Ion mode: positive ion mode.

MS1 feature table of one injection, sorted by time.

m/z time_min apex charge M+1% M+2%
319.134 2.47 5.7e3 - - -
129.980 2.47 3.2e3 - - -
452.169 2.48 6.3e3 - - -
235.640 2.48 5.8e3 - - -
506.517 2.48 5.4e3 2 34 -
382.159 2.48 4.0e3 - - -
470.274 2.48 4.0e3 - - -
207.611 2.48 3.8e3 - - -
320.691 2.48 3.1e3 - - -
414.214 2.48 2.4e4 1 25 -
364.220 2.48 1.3e4 2 34 -
506.267 2.48 5.0e3 2 70 -
295.166 2.48 4.8e3 - - -
206.048 2.48 3.1e3 - - -
301.120 2.49 1.2e4 1 14 6
458.553 2.49 6.3e3 3 67 -
687.325 2.49 3.0e3 2 54 -
534.742 2.49 1.0e4 2 55 -
588.308 2.49 1.0e4 3 96 -
441.481 2.49 7.0e3 2 43 -
441.733 2.49 5.9e3 - - -
324.189 2.49 4.3e3 - - -
244.155 2.50 1.2e4 - - -
384.771 2.50 5.7e3 - - -
284.061 2.50 3.5e3 - - -
429.491 2.50 5.3e3 - - -
282.907 2.50 3.8e3 - - -
186.035 2.50 3.2e3 - - -
465.235 2.51 8.0e3 1 23 -
231.907 2.51 5.7e3 - - -
429.240 2.51 5.6e3 2 45 -
571.984 2.51 3.3e3 3 105 -
316.185 2.51 3.5e3 - - -
88.953 2.52 2.2e4 - - -
316.055 2.52 2.0e4 - - -
318.878 2.52 1.3e4 - - -
188.920 2.52 1.1e4 - - -
88.022 2.52 6.6e3 - - -
100.113 2.52 6.6e3 - - -
120.080 2.52 6.2e3 - - -
229.144 2.52 3.9e3 - - -
269.126 2.52 1.6e4 - - -
257.979 2.52 1.1e4 - - -
279.092 2.52 7.0e3 - - -
247.144 2.52 3.2e3 - - -
585.374 2.53 2.0e4 - - -
364.186 2.53 1.2e4 - - -
540.778 2.53 7.8e3 - - -
540.527 2.53 6.9e3 2 75 -
477.054 2.53 5.9e3 - - -
596.065 2.53 5.4e3 - - -
432.822 2.53 5.3e3 - - -
476.854 2.53 4.9e3 - - -
293.191 2.53 4.8e3 2 38 -
477.253 2.53 4.2e3 - - -
432.622 2.53 3.7e3 - - -
596.316 2.53 3.4e3 - - -
398.811 2.53 5.7e3 - - -
398.609 2.53 4.9e3 - - -
310.173 2.53 3.0e3 - - -
765.370 2.54 1.1e4 2 83 -
523.232 2.54 8.6e3 3 94 -
392.675 2.54 6.5e3 2 47 -
498.259 2.54 6.1e3 - - -
498.008 2.54 5.2e3 2 74 -
392.925 2.54 5.0e3 - - -
564.601 2.54 3.3e3 3 94 -
399.008 2.54 3.1e3 - - -
300.191 2.54 3.0e3 - - -
195.087 2.54 4.8e3 - - -
295.127 2.54 4.0e3 - - -
360.189 2.55 5.1e3 2 31 -
396.870 2.55 3.1e3 3 56 -
130.158 2.56 4.0e3 - - -
165.045 2.56 3.8e3 - - -
263.138 2.56 3.7e3 - - -
421.555 2.56 3.4e3 - - -
365.156 2.56 3.3e3 - - -
327.200 2.56 1.9e4 1 13 -
344.227 2.56 1.5e4 1 16 -
471.219 2.56 3.7e3 2 59 -
256.115 2.56 3.4e3 - - -
469.758 2.57 7.3e3 2 51 -
481.223 2.57 4.3e3 2 50 -
274.965 2.57 4.1e3 - - -
427.702 2.57 3.7e3 2 45 -
169.045 2.57 7.5e3 - - -
470.010 2.57 7.3e3 - - -
421.990 2.57 7.0e3 2 49 -
422.245 2.57 6.9e3 - - -
147.091 2.57 6.0e3 - - -
416.219 2.57 3.1e3 - - -
461.767 2.58 4.6e3 2 64 -
547.760 2.58 5.1e3 2 58 -
462.015 2.58 4.2e3 - - -
406.735 2.59 5.2e3 2 43 -
447.000 2.60 5.1e3 2 49 -
612.980 2.60 4.8e3 3 107 -
447.250 2.60 4.6e3 - - -
583.778 2.60 3.5e3 - - -
459.988 2.60 6.2e3 2 64 -
268.154 2.60 5.5e3 - - -
684.067 2.60 4.6e3 - - -
295.164 2.60 4.4e3 - - -
684.211 2.60 3.6e3 - - -
683.778 2.60 3.5e3 - - -
797.575 2.60 3.3e3 3 142 -
770.563 2.61 2.0e4 3 121 -
661.059 2.61 1.8e4 - - -
578.305 2.61 1.4e4 - - -
924.877 2.61 1.0e4 - - -
924.677 2.61 1.0e4 1 11 -
924.478 2.61 9.0e3 1 20 -
578.554 2.61 8.9e3 - - -
679.210 2.61 8.9e3 - - -
925.078 2.61 7.4e3 - - -
492.777 2.61 6.7e3 - - -
655.698 2.61 6.5e3 3 110 -
661.344 2.61 6.0e3 - - -
797.741 2.61 4.8e3 3 72 -
777.058 2.61 4.7e3 3 73 -
683.923 2.61 4.7e3 - - -
925.280 2.61 4.5e3 - - -
436.218 2.61 4.1e3 - - -
776.890 2.61 4.0e3 3 96 -
950.488 2.61 4.0e3 - - -
932.263 2.61 3.8e3 - - -
932.066 2.61 3.3e3 - - -
594.560 2.61 3.3e3 - - -
594.186 2.61 2.9e3 - - -
660.631 2.61 2.1e4 1 4 -
771.069 2.61 1.7e4 - - -
578.427 2.61 1.3e4 - - -
578.179 2.61 1.2e4 2 42 -
679.072 2.61 1.0e4 - - -
661.202 2.61 9.2e3 - - -
660.487 2.61 9.1e3 1 26 -
792.074 2.61 7.8e3 3 73 -
678.923 2.61 7.5e3 - - -
770.401 2.61 7.3e3 1 67 -
671.065 2.61 5.9e3 - - -
782.576 2.61 5.5e3 - - -
670.920 2.61 5.5e3 - - -
791.909 2.61 5.3e3 3 141 -
670.779 2.61 4.9e3 - - -
578.053 2.61 4.6e3 - - -
679.494 2.61 4.4e3 - - -
671.205 2.61 3.8e3 - - -
545.291 2.61 3.7e3 - - -
924.277 2.61 3.7e3 - - -
587.309 2.61 3.5e3 - - -
782.904 2.61 3.4e3 - - -
642.481 2.61 3.4e3 - - -
642.623 2.61 3.4e3 - - -
950.286 2.61 3.1e3 - - -
587.181 2.61 3.1e3 - - -
578.807 2.61 3.1e3 - - -
950.088 2.61 3.1e3 1 44 -
678.781 2.61 3.1e3 1 53 -
710.076 2.61 3.0e3 - - -
709.933 2.61 3.0e3 - - -
679.351 2.62 6.2e3 - - -
782.407 2.62 3.9e3 3 138 -
749.391 2.62 3.4e3 - - -
642.335 2.62 3.2e3 - - -
230.138 2.62 3.2e3 - - -
129.979 2.62 3.1e3 - - -
671.349 2.62 3.1e3 - - -
437.914 2.62 3.8e3 3 70 -
458.308 2.62 3.4e3 - - -
460.247 2.62 3.3e3 - - -
122.096 2.62 3.2e3 - - -
608.313 2.63 1.8e4 2 58 -
476.269 2.63 1.0e4 2 51 -
600.325 2.63 4.4e3 2 55 -
650.800 2.63 4.3e3 - - -
616.300 2.63 3.6e3 2 67 -
586.331 2.64 1.1e4 2 54 -
597.320 2.64 6.8e3 2 61 -
594.310 2.64 6.4e3 2 56 -
605.304 2.64 6.0e3 2 59 -
231.907 2.64 5.5e3 - - -
647.791 2.64 3.4e3 2 54 -
396.543 2.64 3.0e3 - - -
475.988 2.64 6.9e3 2 56 -
320.125 2.64 6.2e3 - - -
634.315 2.64 6.0e3 3 106 -
646.627 2.64 3.8e3 - - -
177.137 2.64 3.8e3 - - -
754.230 2.64 2.9e3 3 69 -
363.206 2.65 1.4e4 2 34 -
758.371 2.65 4.1e3 2 65 -
736.390 2.65 4.0e3 2 87 -
507.933 2.65 3.8e3 3 56 -
725.399 2.65 1.4e4 2 79 -
483.936 2.65 1.4e4 3 83 -
363.456 2.65 1.1e4 - - -
325.836 2.65 5.2e3 - - -
366.901 2.65 3.2e3 3 56 -
650.333 2.65 3.1e3 3 104 -
